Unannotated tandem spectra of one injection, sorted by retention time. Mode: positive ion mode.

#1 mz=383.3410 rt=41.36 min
365.265	100
311.271	39
341.399	33
366.376	24
323.355	23
310.281	15
351.265	13
281.269	9
253.178	8
355.439	8
295.055	7
347.408	7
337.405	6
271.285	6
327.331	5
299.208	5
309.347	5
340.229	5
137.054	5
338.379	5
267.209	5
313.367	4

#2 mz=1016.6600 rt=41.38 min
854.780	100
528.642	92
998.680	60
529.648	58
530.567	52
853.622	41
690.637	20
694.239	18
931.556	15
691.565	15
692.724	14
1003.136	14
511.668	14
972.846	12
985.567	10
852.501	10
688.225	10
512.592	9
510.559	8
481.866	8
933.773	8
968.727	8

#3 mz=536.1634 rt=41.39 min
299.061	100
281.051	57
149.045	52
415.036	34
344.976	27
167.055	20
359.028	16
221.084	10
223.063	10
341.017	7
239.094	6
225.042	5
417.856	5
264.268	5

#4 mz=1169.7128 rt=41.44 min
1058.881	100
1036.767	98
878.668	80
914.316	65
1086.045	62
971.933	58
1151.783	53
1111.689	48
905.369	47
873.764	47
507.525	46
932.854	36
322.349	32
1035.604	31
1007.859	31
436.267	30
1133.856	30
826.095	27
736.225	27
623.298	26
849.819	24
909.283	23

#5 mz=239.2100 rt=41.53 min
221.179	100
182.147	34
222.184	26
124.127	18
139.096	13
167.191	13
196.146	12
138.079	11
166.147	10
164.134	8
140.108	6
125.101	4
178.133	4
179.181	3
197.148	3

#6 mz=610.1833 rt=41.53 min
355.069	100
285.009	30
221.084	25
299.061	22
239.094	16
149.044	16
281.050	12
415.035	10
400.984	9
418.994	8
167.055	6
344.975	5

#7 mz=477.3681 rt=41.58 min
459.381	100
460.359	30
441.476	13
417.251	12
421.306	10
418.714	7
419.516	6
433.344	6
403.397	5
420.433	5
359.312	4
405.671	4
191.174	4
434.388	4
443.533	4
307.102	4
361.408	4
332.025	4
243.264	3
431.702	3
305.173	3
365.403	3

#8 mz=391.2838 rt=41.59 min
279.108	100
148.980	96
113.085	34
260.942	24
166.966	19
71.057	14
373.297	11
251.084	3

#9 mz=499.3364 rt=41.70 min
443.270	100
499.333	17
387.208	13

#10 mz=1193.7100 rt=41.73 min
902.607	100
901.603	41
900.599	14
1149.713	8
1193.701	6

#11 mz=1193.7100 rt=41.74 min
902.698	100
901.710	42
900.700	15
1175.795	5

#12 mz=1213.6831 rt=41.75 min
336.066	100
900.600	31
132.987	11
226.068	5
720.539	4

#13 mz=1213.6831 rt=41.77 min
1195.741	100
900.656	46
336.019	10

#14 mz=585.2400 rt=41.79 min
568.133	100
211.142	22
339.992	16
566.626	5

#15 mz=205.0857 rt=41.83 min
149.116	100
163.056	60
188.218	48
187.230	41
163.981	29
147.100	22
118.851	14
145.106	13
159.031	12
161.107	9
137.167	7
107.143	6
177.148	5
109.098	4

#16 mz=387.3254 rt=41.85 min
201.052	100
387.329	73
369.299	10
173.012	10
219.080	9
331.135	8
370.263	3
368.432	3

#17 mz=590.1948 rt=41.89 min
573.464	100
572.532	35
280.215	18
571.664	14
308.235	10
530.352	9
505.251	8
531.532	7
558.514	7
529.601	6
532.478	5
554.546	5
488.311	5
311.247	5
527.363	4
449.180	4
486.529	4
450.254	3
460.538	3
513.304	3
501.571	3
379.391	3

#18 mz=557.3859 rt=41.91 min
539.544	100
540.451	48
501.412	19
497.386	18
472.124	17
538.609	16
549.268	16
494.585	16
511.514	10
499.681	10
513.359	9
500.456	8
546.341	8
473.021	7
521.699	7
498.908	6
385.439	6
372.368	6
541.288	6
370.355	5
480.500	5
425.496	5

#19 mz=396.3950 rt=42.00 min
378.370	100
379.329	39
268.312	35
368.424	18
337.298	16
338.331	12
335.796	9
354.377	9
312.143	6
111.118	6
97.136	5
323.397	5
125.034	4
351.383	4
297.363	4
380.140	4
355.126	4
252.269	4
326.389	3
284.301	3
269.120	3
387.753	3

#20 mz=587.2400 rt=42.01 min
570.266	100
569.512	39
211.177	21
342.027	15
474.354	9
568.289	8
212.267	7
527.184	5
447.426	4
529.470	4
485.427	4
213.229	4
551.534	4
340.134	4
341.127	3
475.573	3

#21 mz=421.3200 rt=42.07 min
277.089	100
276.093	82
403.375	82
127.059	59
275.125	48
295.150	45
128.069	44
294.136	33
404.377	29
85.056	25
129.065	14
149.031	14
293.147	10
361.031	10
291.089	8
154.956	8
151.060	8
150.018	8
109.124	6
363.345	6
389.351	6
123.135	6

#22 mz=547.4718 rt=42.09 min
547.478	100
237.167	51
529.389	38
530.390	33
311.242	30
339.353	16
293.206	9
308.143	9
487.465	8
309.202	8
473.517	8
219.255	7
285.288	6
135.121	6
210.234	5
313.314	5
488.932	5
149.145	5
121.073	4
512.440	4
275.196	4
137.114	4

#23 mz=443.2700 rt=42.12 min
443.269	100
387.208	37
331.145	4
316.159	3
315.155	1

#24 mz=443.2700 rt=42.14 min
387.213	100
425.345	11
358.201	6
388.300	4
426.381	4
331.184	3

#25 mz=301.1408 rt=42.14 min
301.141	100
282.315	7
240.232	7
283.320	3
140.144	3
95.086	3
283.110	3
245.078	2
294.826	2
118.912	2
189.164	2
218.189	2
134.874	2
220.982	2
184.891	2
280.813	2
119.086	2
284.354	2

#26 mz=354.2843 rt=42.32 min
103.032	100
175.069	67
337.238	42
336.298	18
284.327	12
310.349	4

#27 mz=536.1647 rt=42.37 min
299.061	100
281.051	58
149.045	49
415.036	43
344.976	21
167.055	17
359.028	15
223.063	11
221.084	11
239.095	7
341.017	7
476.870	4
417.857	4
225.043	3

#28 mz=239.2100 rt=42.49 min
221.198	100
182.150	38
222.187	35
124.104	16
196.176	15
139.103	13
138.108	13
167.183	11
164.188	10
166.153	8
140.144	6
125.152	4
179.109	4
197.021	3
133.090	3
181.150	3

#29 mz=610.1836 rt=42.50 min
355.069	100
285.009	29
221.084	25
299.061	21
149.045	17
239.094	17
281.050	12
415.036	10
418.994	9
400.984	9
167.055	6
344.976	5

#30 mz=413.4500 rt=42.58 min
301.140	100
189.015	16
171.005	10
302.143	7
395.331	5
366.372	4
111.044	4
395.407	3
129.055	3

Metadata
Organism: Homo sapiens
MS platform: LTQ Orbitrap Velos
Preparation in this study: MPLEx chloroform/methanol extraction; lipid (organic) phase analysed by LC-MS/MS on LTQ Orbitrap Velos, positive mode, HSS T3 column.
Sample: extract: MPLEx chloroform/methanol, organic phase; treatment: icMERS-CoV infection; method: lipidomics, positive mode, LTQ Orbitrap Velos, HSS T3 column; time: 0 h; material: primary human airway epithelial cells
Data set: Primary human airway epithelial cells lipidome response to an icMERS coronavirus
